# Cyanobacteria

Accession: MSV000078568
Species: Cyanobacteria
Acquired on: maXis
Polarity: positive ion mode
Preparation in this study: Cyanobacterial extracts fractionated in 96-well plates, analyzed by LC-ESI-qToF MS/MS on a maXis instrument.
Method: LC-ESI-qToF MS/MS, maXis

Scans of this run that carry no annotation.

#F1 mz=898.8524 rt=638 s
133.0922   11
226.9496   15
284.9507   11
299.1813   11
338.9590   9
480.5473   100
481.5513   51
482.5584   17
564.3121   10
862.4892   11

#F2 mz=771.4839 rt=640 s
158.9633   21
226.9499   38
362.9265   14
430.9146   24
498.9060   24
566.8907   14
767.5417   15
769.4514   22
769.5200   12
771.4858   100

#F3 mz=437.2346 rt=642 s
129.9861   6
165.0076   6
252.8709   7
298.8935   7
320.8575   8
322.8646   6
378.3386   6
404.2410   6
435.2697   11
437.2350   100

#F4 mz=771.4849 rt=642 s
226.9492   58
362.9260   12
430.9171   13
498.9021   27
566.7854   8
566.8834   15
634.8719   8
769.4290   18
769.5032   9
771.4862   100

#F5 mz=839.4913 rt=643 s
226.9502   41
362.9282   13
430.9085   18
566.8876   17
583.2485   28
634.8768   14
702.8620   24
770.8431   9
837.5656   9
839.4903   100

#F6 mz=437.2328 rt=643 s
167.0691   7
249.1010   7
309.2418   7
315.1392   6
320.8591   9
357.1190   6
367.1444   6
371.1826   8
435.2851   8
437.2359   100

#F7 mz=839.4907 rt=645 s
226.9507   39
301.2064   12
362.9228   17
430.9092   13
566.8846   14
583.2551   26
584.2489   15
702.8677   18
837.5809   11
839.4932   100

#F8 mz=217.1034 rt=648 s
135.9206   6
149.0579   5
203.1678   5
215.0942   5
215.1222   12
217.1041   100

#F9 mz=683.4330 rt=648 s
137.1323   6
180.0442   7
226.9485   9
243.0792   6
295.1276   6
347.9210   6
441.3036   10
679.4239   6
681.4782   8
683.4344   100

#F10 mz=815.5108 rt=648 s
200.9511   13
226.9463   21
231.9938   11
313.2758   17
353.2646   11
591.4930   33
813.5024   20
813.5529   11
813.6152   16
815.5146   100

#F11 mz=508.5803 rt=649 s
168.9501   2
227.0333   2
254.1434   3
270.3212   3
441.2917   8
442.3017   2
505.4297   2
506.0082   2
506.5551   3
508.5800   100

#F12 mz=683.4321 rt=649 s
226.9526   7
295.1920   4
304.9801   5
311.3073   4
448.2474   4
668.4931   4
681.4051   7
681.4731   6
681.5396   4
683.4352   100

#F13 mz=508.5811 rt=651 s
155.0726   3
186.8852   3
226.9488   3
263.8995   3
282.3097   2
378.2484   3
441.2945   3
442.2869   4
506.5708   8
508.5812   100

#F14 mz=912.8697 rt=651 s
226.9491   11
480.5512   25
494.5632   100
495.5664   53
711.2867   10
840.4869   16
842.5043   10
847.7422   10
908.4794   13
910.5516   10

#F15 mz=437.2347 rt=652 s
173.0702   5
184.8922   10
187.9019   6
304.9646   5
368.7561   5
371.1641   5
406.7094   5
413.2379   5
435.2898   5
437.2346   100

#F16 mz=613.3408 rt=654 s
232.9704   10
282.2867   9
305.1502   10
336.1772   12
424.1233   9
455.3119   13
592.6298   16
610.3289   10
611.3063   16
613.3398   100

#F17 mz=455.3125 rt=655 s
315.1530   2
388.2156   2
408.3526   2
411.2657   2
413.2644   3
418.3473   2
451.7610   2
453.2320   2
453.4537   2
455.3121   100

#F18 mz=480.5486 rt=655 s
127.1447   2
226.9432   3
250.7217   3
253.1099   3
256.2943   3
276.1640   3
433.3315   3
441.2975   18
442.2960   5
480.5493   100

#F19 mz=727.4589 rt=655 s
135.0076   7
226.9672   7
307.1596   7
395.2946   7
537.2565   8
587.4490   9
593.7997   10
685.4296   12
686.4315   12
727.4570   100

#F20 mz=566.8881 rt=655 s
158.9633   18
226.9497   100
264.2719   14
294.9401   27
320.2872   13
362.9244   65
430.9126   42
520.5779   19
565.3331   20
565.3784   18

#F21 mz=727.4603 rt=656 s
158.9620   11
353.2105   10
456.8458   11
524.8214   14
592.8079   10
685.4283   18
686.4492   11
701.8087   9
725.4252   10
727.4557   100

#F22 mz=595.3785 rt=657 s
159.0611   9
252.8784   10
303.1366   9
362.9283   14
456.3101   12
525.2835   29
538.5874   14
562.3527   9
592.6310   13
595.3785   100

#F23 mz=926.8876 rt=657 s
226.9519   6
267.1883   6
494.5628   100
495.5662   32
498.9002   7
508.5846   18
510.5707   6
522.5925   6
612.1802   6
924.0095   5

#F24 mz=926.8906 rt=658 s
226.9555   6
336.9328   4
494.5634   100
495.5690   30
496.5738   10
508.5818   10
659.3582   4
660.5254   5
796.7855   4
840.4973   3

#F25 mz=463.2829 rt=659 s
190.0910   28
226.9493   100
275.1697   25
327.1704   25
327.9268   25
344.2024   24
373.2072   27
393.2121   25
419.3134   31
461.4531   25

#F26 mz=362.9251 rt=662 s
158.9635   26
172.8213   5
184.9071   5
226.9511   45
227.9545   5
245.0341   5
320.2085   5
347.1657   5
361.1455   8
361.2435   100

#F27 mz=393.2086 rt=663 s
158.9635   6
189.0850   3
226.9503   8
282.2768   3
390.3704   5
390.6941   3
391.1566   5
391.1918   7
391.2923   4
393.2095   100

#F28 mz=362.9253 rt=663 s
100.9354   5
158.9635   31
165.0968   7
194.1156   5
226.9510   35
293.2152   5
294.9730   8
305.1607   5
361.1431   8
361.2421   100

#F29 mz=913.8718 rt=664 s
226.9507   14
480.5455   25
481.5521   8
494.5647   100
495.5685   45
496.5643   21
523.4646   7
881.0676   6
910.6530   8
911.6713   7

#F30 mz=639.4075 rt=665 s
219.1381   8
224.1010   7
226.9524   6
243.9392   6
265.9672   7
283.2645   10
311.2900   6
569.3144   10
637.4169   8
639.4092   100

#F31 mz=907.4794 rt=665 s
226.9494   46
494.5652   100
634.8871   17
839.4940   89
840.4933   40
841.4904   16
903.5577   38
904.5642   19
905.5557   21
907.4819   37

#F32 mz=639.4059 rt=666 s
135.0009   9
424.4850   10
558.3779   10
569.3204   16
570.3176   14
637.3578   13
637.3959   10
637.4357   17
637.5131   11
639.4056   100

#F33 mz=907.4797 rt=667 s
226.9507   51
362.9283   31
494.5665   81
583.2365   21
634.8843   21
839.4902   100
840.4934   30
903.5573   31
904.5758   31
907.4716   39

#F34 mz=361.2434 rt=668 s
88.9083   9
102.9542   8
104.9666   9
158.9638   44
184.8941   9
226.9499   41
305.1647   8
359.1318   25
359.1593   11
361.2432   100

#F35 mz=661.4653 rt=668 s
211.1974   9
226.9545   12
272.8405   10
317.1715   9
405.2280   14
430.9113   13
574.4462   10
658.3681   12
659.3624   10
661.4660   100

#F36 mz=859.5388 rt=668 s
206.1545   13
208.9473   12
438.5026   28
441.2923   37
442.3136   28
453.2172   11
494.5627   15
727.8045   11
857.5292   12
859.5448   100

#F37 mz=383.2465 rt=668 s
178.0254   6
231.1117   8
259.1454   9
261.1439   6
273.1625   8
315.2090   17
316.2117   6
342.2206   100
343.2246   24
344.2218   48

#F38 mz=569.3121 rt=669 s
158.9609   19
226.9493   30
265.9575   13
294.9353   11
313.1765   9
353.7542   8
362.9268   34
567.3984   13
567.4581   9
569.3151   100

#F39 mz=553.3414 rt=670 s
441.2160   7
497.2783   100
498.2809   32
499.2877   8
538.3040   3
550.6269   23
551.3521   36
551.6311   8
551.8244   5
553.3461   7

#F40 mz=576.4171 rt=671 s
251.0454   19
307.1092   46
363.1713   100
365.1845   16
475.2959   65
476.2967   23
520.3546   81
521.3583   26
522.3574   18
573.8380   15

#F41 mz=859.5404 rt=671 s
226.9496   39
271.0872   13
329.1781   12
362.9237   19
441.2928   18
442.3016   13
494.5667   29
495.5839   14
856.6215   13
859.5386   100

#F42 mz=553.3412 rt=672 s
226.9532   3
441.2115   5
497.2783   100
498.2795   42
499.2847   3
550.6278   11
551.3555   30
551.5816   3
551.6288   9
551.8356   3

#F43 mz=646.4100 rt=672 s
375.9412   8
433.2245   8
462.2402   9
475.2480   14
476.2496   8
517.2661   8
618.4295   10
643.3987   8
644.4856   8
646.4083   100

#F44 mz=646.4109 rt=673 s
475.2422   24
476.2568   7
489.2621   7
490.2692   7
518.2812   7
604.3987   8
605.4084   8
618.4105   17
643.3686   10
646.4086   100

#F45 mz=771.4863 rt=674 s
122.0956   36
129.9858   16
158.9621   27
226.9496   77
362.9236   16
430.9099   25
498.9009   27
566.8875   27
769.4926   24
771.4883   100

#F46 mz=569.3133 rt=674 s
122.0923   9
158.9616   14
226.9509   87
265.9618   10
362.9291   28
465.5184   11
566.5741   11
567.2628   10
567.3041   12
569.3118   100

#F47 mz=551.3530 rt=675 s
327.1767   9
477.2371   8
481.2615   20
492.5432   11
493.5399   8
507.0508   8
532.6706   7
536.8867   8
549.3433   9
551.3539   100

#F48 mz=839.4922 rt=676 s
226.9524   23
362.9240   7
430.9107   10
498.8990   5
566.8874   20
583.2557   21
584.2609   5
702.8631   13
703.8676   5
839.4925   100

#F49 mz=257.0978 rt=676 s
165.1277   9
189.0856   10
190.9014   8
211.0382   9
219.0968   12
231.0910   8
245.0813   8
255.0772   11
255.1582   13
257.1004   100

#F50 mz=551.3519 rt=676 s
282.2808   12
287.1466   16
397.7762   13
464.5364   13
481.2574   36
482.2634   27
490.2746   16
508.5411   17
548.3348   20
551.3543   100

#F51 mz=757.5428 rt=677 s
101.0546   10
228.2015   9
369.2036   8
398.3559   8
449.2807   9
489.2923   8
621.3798   8
754.0243   8
755.4507   34
757.5415   100

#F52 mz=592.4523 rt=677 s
184.8891   55
381.2515   45
494.5675   48
576.5406   52
577.4764   60
589.4284   62
590.4124   49
590.4589   55
590.5290   50
592.4509   100

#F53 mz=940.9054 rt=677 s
226.9478   17
362.9211   15
494.5666   100
495.5658   46
496.5760   17
508.5771   16
522.5939   23
634.8737   12
839.4911   12
937.5848   14

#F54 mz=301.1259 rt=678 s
162.9130   9
165.0232   7
177.1053   7
184.8808   7
186.8889   7
229.0326   10
258.2809   9
283.1796   7
299.3553   7
301.1270   100

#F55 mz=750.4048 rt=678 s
217.1044   7
227.2019   9
693.3552   7
694.3328   7
709.3785   100
710.3893   30
711.3785   37
712.3849   8
746.8523   16
747.8511   10

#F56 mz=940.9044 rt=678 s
172.0954   8
226.9514   14
265.9627   11
430.9100   10
494.5662   100
495.5674   46
496.5837   12
522.5952   36
523.5946   15
839.5037   27

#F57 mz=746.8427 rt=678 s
158.9606   13
165.0948   13
226.9497   19
473.1956   12
679.4521   15
709.3829   100
710.3865   32
711.3809   21
743.4158   15
746.8512   33

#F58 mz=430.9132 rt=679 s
158.9615   11
226.9503   100
244.1381   9
252.8854   10
294.9297   13
362.9232   14
389.1734   10
396.2255   11
429.1668   17
429.3208   38

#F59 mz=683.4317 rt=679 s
116.0509   5
226.9473   7
305.1783   5
494.5713   11
613.3342   5
663.4576   5
679.6891   5
681.3827   5
681.4360   6
683.4360   100

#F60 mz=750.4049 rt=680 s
226.9524   10
508.5681   9
709.3788   100
710.3822   52
711.3777   61
712.3806   39
746.8462   19
747.8541   10
748.8472   10
750.4094   8

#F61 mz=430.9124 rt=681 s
158.9638   14
226.9502   100
227.9549   15
229.1616   9
271.1990   7
318.8749   7
416.2863   9
428.7435   9
429.1679   12
429.3197   23

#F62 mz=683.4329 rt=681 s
133.9805   5
226.9470   7
226.9734   5
357.1724   5
477.1643   5
494.5781   7
597.3288   7
598.3369   5
681.4961   5
683.4335   100

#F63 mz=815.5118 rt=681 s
190.1349   11
214.1549   13
353.2656   24
469.3318   11
558.4903   11
591.4938   34
716.9606   12
793.8936   11
812.6591   13
815.5094   100

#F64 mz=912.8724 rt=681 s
90.9789   8
160.1226   7
226.9472   10
265.9549   9
469.2886   7
494.5645   100
495.5654   64
496.5741   16
777.3918   8
909.6000   12

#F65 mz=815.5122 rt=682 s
226.9478   11
283.1613   8
314.2827   15
353.2664   10
494.5640   11
591.4972   28
592.4948   8
812.6451   9
813.6559   11
815.5125   100

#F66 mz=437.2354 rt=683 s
152.0345   7
184.8846   6
223.0920   7
226.9494   6
242.2846   6
333.2245   6
395.3068   6
434.2836   12
435.2166   11
437.2362   100

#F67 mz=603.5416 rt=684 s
161.0583   5
173.0781   8
226.9564   7
227.1443   6
336.9260   7
437.2376   5
556.3521   6
601.2784   8
601.4527   7
603.5444   100

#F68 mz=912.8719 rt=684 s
226.9515   13
404.9093   8
431.9350   8
494.5637   100
495.5666   39
496.5752   22
841.5035   8
908.4872   9
909.4875   7
910.6113   7

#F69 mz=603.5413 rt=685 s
158.9601   5
173.0736   6
226.9498   12
362.9225   8
401.9360   6
469.9308   9
601.3298   5
601.3483   4
601.4482   9
603.5399   100

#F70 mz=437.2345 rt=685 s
184.8872   7
214.2506   6
243.2551   6
251.1154   6
252.8784   6
320.8681   6
329.0767   6
371.1599   6
435.3617   6
437.2341   100

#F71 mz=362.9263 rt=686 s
108.1327   4
129.9855   4
158.9623   35
226.9494   100
297.0610   4
297.1022   4
360.1224   5
360.1602   4
361.1429   14
361.2439   74

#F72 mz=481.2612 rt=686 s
140.9522   6
285.2566   7
312.3290   6
344.2896   7
441.2928   13
442.2973   8
478.3241   6
479.2025   9
479.2753   11
481.2620   100

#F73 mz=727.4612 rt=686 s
226.9531   10
252.8759   13
348.9139   6
406.2306   7
492.7790   6
495.5620   11
723.4681   11
724.4384   8
725.4993   8
727.4564   100

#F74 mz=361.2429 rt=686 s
133.0831   6
158.9622   33
226.9492   33
227.9481   7
305.1513   6
344.2047   6
359.1281   11
359.1723   11
359.2331   11
361.2415   100

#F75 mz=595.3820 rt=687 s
226.9494   11
282.3261   8
509.2261   8
525.2780   12
592.4065   8
592.4435   8
593.3690   16
593.4089   10
593.5487   9
595.3761   100

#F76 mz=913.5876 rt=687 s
158.9605   5
226.9481   5
265.9604   6
362.9279   8
494.5637   100
495.5622   34
495.7924   5
909.6496   5
911.7127   7
913.5870   26

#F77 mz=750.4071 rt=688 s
693.3434   6
709.3776   100
710.3803   43
711.3786   46
712.3795   18
713.3806   4
746.8463   3
750.3991   3

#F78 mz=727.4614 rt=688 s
313.3182   7
457.8369   6
524.8287   8
657.3708   7
658.3647   8
688.4477   6
723.4603   8
725.4522   9
725.5447   7
727.4603   100

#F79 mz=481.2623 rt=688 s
123.1124   7
141.1612   7
177.0884   7
265.9596   7
401.2516   8
439.3821   7
441.2936   42
479.2450   10
479.4870   7
481.2599   100

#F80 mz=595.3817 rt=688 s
226.9489   16
258.2777   14
430.9000   10
437.2736   9
509.2827   11
525.2820   14
526.2899   16
555.4586   10
593.3412   14
595.3817   100

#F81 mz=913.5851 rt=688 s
226.9446   10
294.9346   9
362.9216   7
494.5626   100
495.5658   44
496.8478   7
583.2388   8
842.4961   8
910.5867   8
913.5829   24

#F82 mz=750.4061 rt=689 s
693.3515   3
695.3509   2
709.3792   100
710.3829   45
711.3787   59
712.3808   19
713.3844   2
746.8450   3
750.4027   6

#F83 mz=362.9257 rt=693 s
122.9763   5
158.9635   57
214.9105   6
226.9517   64
227.9646   9
301.0832   6
360.1663   9
361.1166   17
361.1660   8
361.2437   100

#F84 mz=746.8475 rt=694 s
693.3457   6
694.3563   3
709.3816   100
710.3851   22
711.3832   13
743.4271   2
744.4566   2
744.8232   3
746.8470   7

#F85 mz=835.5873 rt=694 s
226.9522   100
255.2325   21
430.9097   18
566.8893   18
583.2560   22
634.8772   16
702.8664   18
771.4963   16
833.5966   15
835.5928   94

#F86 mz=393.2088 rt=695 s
111.1194   4
226.9482   5
323.0864   4
324.2645   3
375.7030   4
390.2466   3
390.3690   27
391.2457   4
391.3754   8
393.2093   100

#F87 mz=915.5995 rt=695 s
215.7805   12
226.9507   21
263.2025   10
382.2628   11
494.5645   100
495.5677   41
496.5702   24
498.6039   11
566.9041   10
915.5992   77

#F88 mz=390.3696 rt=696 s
180.9585   5
184.8848   7
185.1350   4
301.7150   5
322.9863   6
327.2114   4
375.2133   5
388.3026   5
388.3928   7
390.3714   100

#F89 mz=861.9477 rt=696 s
129.9884   2
226.9515   3
315.2815   2
494.5648   100
495.5670   34
496.5699   10
497.5769   2
637.4747   3
727.4532   3
859.5409   19

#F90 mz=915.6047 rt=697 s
226.9487   18
430.9102   12
481.2609   17
494.5641   88
495.5689   57
498.8882   13
515.3214   17
912.5969   13
913.6075   19
915.6011   100

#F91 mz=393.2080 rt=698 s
138.1340   5
167.0286   3
181.0819   3
226.9501   3
284.8214   4
324.1825   3
362.2010   4
390.3647   15
390.7306   4
393.2093   100

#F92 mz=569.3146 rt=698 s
158.9618   21
226.9496   37
282.3086   11
362.9259   26
431.9137   10
530.5231   21
566.6262   14
567.3349   10
567.5778   10
569.3138   100

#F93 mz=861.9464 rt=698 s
475.0199   6
494.5652   100
495.5672   37
496.5701   9
637.4923   6
638.4995   7
792.6711   10
793.6624   8
859.3991   5
859.5425   38

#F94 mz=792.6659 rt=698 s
368.3123   100
369.0208   15
369.3241   25
564.4745   15
578.4749   15
621.5256   14
709.3799   21
710.3917   14
790.5679   21
792.6667   63

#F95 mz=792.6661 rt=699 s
368.3136   88
369.3146   26
425.3138   24
494.5662   30
620.5163   20
622.4770   31
709.3780   31
727.4601   22
775.6664   25
792.6584   100

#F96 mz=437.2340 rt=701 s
149.0211   7
164.1596   7
184.8854   7
214.2218   7
242.2848   6
324.3249   6
394.4032   11
434.2855   10
435.1767   7
437.2344   100

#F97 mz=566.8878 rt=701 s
158.9639   44
226.9487   100
282.3125   30
294.9395   40
313.2708   33
362.9226   64
430.9118   37
550.5612   24
565.3445   26
565.3807   48

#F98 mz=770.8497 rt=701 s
226.9490   100
294.9378   20
295.0277   15
362.9267   26
494.5652   17
498.8989   34
566.9002   15
634.8751   19
768.5616   19
770.8425   18

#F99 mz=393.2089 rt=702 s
142.1200   5
177.1153   5
202.0369   5
203.0680   5
226.9462   4
226.9732   6
271.0807   5
307.2224   4
347.1327   5
393.2086   100

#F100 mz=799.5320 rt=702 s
226.9456   35
363.9407   12
371.2099   15
497.3064   13
498.3153   17
543.2950   17
634.8931   15
797.4497   13
797.6046   14
799.5320   100
